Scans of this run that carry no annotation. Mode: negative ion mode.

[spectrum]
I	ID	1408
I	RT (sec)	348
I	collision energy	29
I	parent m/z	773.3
# m/z	I(rel)
277.1	100
513.3	7
641.6	23

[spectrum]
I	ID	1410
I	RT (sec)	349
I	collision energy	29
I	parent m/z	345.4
# m/z	I(rel)
313.3	100
314.3	23
331.3	31
332.3	9

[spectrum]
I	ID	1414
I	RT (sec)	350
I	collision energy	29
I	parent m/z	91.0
# m/z	I(rel)
59.0	1
71.0	2
89.0	2
90.9	100

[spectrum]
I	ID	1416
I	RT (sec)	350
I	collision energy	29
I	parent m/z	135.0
# m/z	I(rel)
90.8	100
134.9	8

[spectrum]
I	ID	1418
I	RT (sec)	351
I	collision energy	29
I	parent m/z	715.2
# m/z	I(rel)
271.4	3
283.3	100
532.7	11
533.6	30
534.4	6
550.7	5
551.6	16

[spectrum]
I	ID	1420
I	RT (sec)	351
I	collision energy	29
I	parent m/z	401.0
# m/z	I(rel)
135.0	11
189.0	7
213.5	7
217.9	8
267.3	7
269.3	11
270.0	3
272.3	5
283.5	10
288.2	11
309.2	26
310.2	6
311.2	52
314.4	10
316.4	6
344.3	21
345.1	19
347.6	4
355.6	13
357.2	14
358.4	13
369.2	16
371.4	29
372.3	10
373.3	58
383.2	100
385.3	46
386.5	9
387.3	19

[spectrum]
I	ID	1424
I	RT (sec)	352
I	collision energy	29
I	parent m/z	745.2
# m/z	I(rel)
249.2	47
277.2	100
485.1	6
513.1	9

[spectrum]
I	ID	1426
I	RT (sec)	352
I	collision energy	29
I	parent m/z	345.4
# m/z	I(rel)
313.4	100
314.3	21
331.3	31
332.2	9

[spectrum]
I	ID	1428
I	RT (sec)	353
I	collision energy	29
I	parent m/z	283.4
# m/z	I(rel)
265.2	85
266.3	14
283.3	100

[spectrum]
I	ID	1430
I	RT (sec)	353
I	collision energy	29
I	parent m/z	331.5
# m/z	I(rel)
313.3	100
314.3	23
331.3	28

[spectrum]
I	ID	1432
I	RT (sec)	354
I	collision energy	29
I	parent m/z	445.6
# m/z	I(rel)
190.9	13
295.2	5
313.3	100
314.3	19
331.4	21
332.5	5
415.4	37
416.4	13
427.3	14
428.5	5

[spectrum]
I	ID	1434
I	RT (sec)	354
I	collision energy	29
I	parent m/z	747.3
# m/z	I(rel)
249.2	51
250.2	5
277.2	100
278.2	11
485.2	6
513.1	9

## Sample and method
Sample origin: Nicotiana tabacum
Preparation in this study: Lyophilized leaf (6 mg) extracted in methanol with recovery standards on a MicroLab STAR system; split for LC and GC. LC-MS on Thermo LTQ in positive and negative ion modes.
Strain: White Burley
Method: LC-MS negative ion mode, Thermo LTQ
Material: leaf
Study: M-CMV infected Nicotiana tabacum
